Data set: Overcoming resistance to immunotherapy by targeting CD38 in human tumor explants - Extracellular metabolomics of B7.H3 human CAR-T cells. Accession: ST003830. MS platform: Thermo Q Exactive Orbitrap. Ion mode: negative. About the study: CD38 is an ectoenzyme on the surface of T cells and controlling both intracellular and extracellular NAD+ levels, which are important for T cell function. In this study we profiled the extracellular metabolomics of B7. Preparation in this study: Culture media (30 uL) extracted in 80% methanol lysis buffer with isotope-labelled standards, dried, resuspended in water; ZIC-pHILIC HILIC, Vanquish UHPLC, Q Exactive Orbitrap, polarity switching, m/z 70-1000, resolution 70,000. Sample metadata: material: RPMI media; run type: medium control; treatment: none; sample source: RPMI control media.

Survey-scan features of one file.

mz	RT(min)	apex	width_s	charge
447.030	8.64	6.3e5	6	-
243.050	8.64	5.7e5	9	-
202.035	8.64	5.2e5	9	-
331.066	8.64	4.6e5	7	-
190.072	8.64	4.1e5	5	-
136.877	8.64	3.7e5	7	-
122.024	8.64	3.4e5	8	-
298.020	8.64	3.2e5	10	-
245.043	8.66	1.3e6	7	-
187.041	8.66	9.5e5	9	-
84.009	8.66	6.7e5	83	-
121.051	8.66	5.8e5	5	-
110.899	8.66	5.3e5	8	-
264.072	8.66	4.5e5	13	-
276.072	8.66	4.0e5	5	-
230.066	8.66	3.7e5	7	-
280.103	8.68	2.6e6	11	-
94.925	8.68	2.4e6	27	-
129.055	8.68	1.4e6	8	-
471.078	8.68	1.1e6	8	-
282.033	8.68	1.0e6	10	-
128.030	8.68	8.5e5	5	-
138.019	8.68	7.8e5	18	-
203.103	8.68	5.7e5	10	-
227.067	8.68	5.2e5	9	-
402.085	8.68	4.6e5	8	-
95.014	8.68	4.5e5	11	-
245.077	8.70	2.1e6	9	-
318.010	8.70	2.0e6	8	-
261.072	8.70	1.4e6	13	-
156.030	8.70	1.3e6	14	-
200.019	8.70	1.2e6	13	-
309.046	8.70	9.8e5	10	-
217.082	8.70	9.0e5	9	-
292.103	8.70	5.5e5	6	-
359.119	8.70	4.9e5	7	-
128.892	8.71	1.6e6	11	-
189.051	8.71	9.2e5	18	-
112.040	8.71	5.8e5	22	-
246.057	8.71	5.8e5	20	-
130.957	8.71	4.9e5	13	-
230.061	8.71	4.6e5	9	-
356.038	8.71	4.4e5	6	-
320.062	8.73	2.5e6	9	-
128.038	8.73	2.4e6	6	-
145.007	8.73	2.3e6	14	-
129.055	8.73	1.6e6	13	-
228.064	8.73	1.0e6	22	-
269.087	8.73	8.3e5	13	-
115.040	8.73	7.6e5	7	-
128.072	8.73	3.1e5	16	-
112.999	8.75	2.7e6	15	-
291.035	8.75	1.1e6	5	-
96.922	8.75	5.8e5	14	-
132.886	8.75	5.6e5	15	-
144.038	8.75	4.0e5	14	-
243.026	8.75	4.0e5	11	-
128.030	8.77	1.7e6	15	-
326.064	8.77	1.7e6	11	-
130.889	8.77	1.4e6	14	-
160.025	8.77	9.4e5	23	-
145.060	8.77	6.9e5	9	-
210.932	8.77	6.0e5	13	-
145.033	8.77	5.3e5	10	-
214.012	8.77	4.8e5	6	-
395.097	8.77	4.7e5	10	-
192.066	8.79	2.0e6	22	-
275.053	8.79	1.4e6	22	-
332.066	8.79	1.3e6	9	-
116.035	8.79	1.2e6	16	-
233.043	8.79	1.0e6	16	-
196.985	8.81	2.2e6	10	-
285.025	8.81	1.6e6	17	-
208.934	8.81	1.5e6	17	-
222.991	8.81	1.5e6	8	-
198.982	8.81	8.8e5	13	-
73.029	8.81	7.5e5	8	-
128.074	8.81	5.1e5	15	-
142.998	8.83	2.5e6	16	-
174.045	8.83	2.0e6	11	-
166.009	8.83	1.9e6	17	-
176.043	8.83	1.3e6	13	-
178.051	8.83	1.3e6	18	-
361.007	8.83	1.0e6	16	-
215.049	8.85	2.2e6	16	-
142.051	8.85	1.7e6	32	-
187.024	8.85	1.6e6	10	-
275.040	8.85	1.4e6	26	-
112.015	8.85	1.0e6	18	-
114.019	8.85	8.0e5	10	-
144.994	8.85	5.2e5	10	-
215.116	8.87	2.5e6	18	-
231.051	8.87	1.6e6	8	-
857.351	8.87	1.2e6	14	2
154.998	8.87	1.2e6	31	-
391.032	8.87	1.2e6	6	-
111.008	8.87	1.2e6	23	-
110.072	8.87	1.1e6	10	-
158.046	8.87	8.9e5	15	-
755.978	8.87	8.7e5	6	-
